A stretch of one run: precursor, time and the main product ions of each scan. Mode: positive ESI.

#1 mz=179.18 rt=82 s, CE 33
idx	mz	Abundance
1	120.15	4
2	130.03	8
3	131.95	100
4	132.99	13
5	134.00	2
6	147.97	7
7	161.09	6
8	162.05	6

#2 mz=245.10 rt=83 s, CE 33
idx	mz	Abundance
1	112.98	100

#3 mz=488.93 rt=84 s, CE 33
idx	mz	Abundance
1	245.06	100

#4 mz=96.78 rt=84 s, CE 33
idx	mz	Abundance
1	95.88	35
2	96.90	100

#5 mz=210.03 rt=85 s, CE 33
idx	mz	Abundance
1	175.03	6
2	177.92	4
3	192.94	100

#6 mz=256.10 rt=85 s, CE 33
idx	mz	Abundance
1	238.85	100

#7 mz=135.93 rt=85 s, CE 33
idx	mz	Abundance
1	89.05	3
2	118.83	100
3	135.96	11

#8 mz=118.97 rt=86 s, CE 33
idx	mz	Abundance
1	71.87	10
2	100.89	100
3	118.90	12

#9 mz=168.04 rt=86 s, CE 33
idx	mz	Abundance
1	120.88	2
2	121.96	2
3	125.98	55
4	134.81	2
5	149.05	2
6	151.00	100
7	152.07	3
8	168.01	3

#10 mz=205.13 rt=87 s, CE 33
idx	mz	Abundance
1	149.11	3
2	170.13	5
3	186.08	6
4	187.07	18
5	188.04	100

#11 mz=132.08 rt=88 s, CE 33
idx	mz	Abundance
1	85.95	100
2	132.00	3

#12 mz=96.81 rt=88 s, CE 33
idx	mz	Abundance
1	95.86	50
2	96.81	100

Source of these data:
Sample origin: Nicotiana tabacum
Strain: White Burley
Method: LC-MS positive ion mode, Thermo LTQ
Material: leaf
Data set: M-CMV infected Nicotiana tabacum
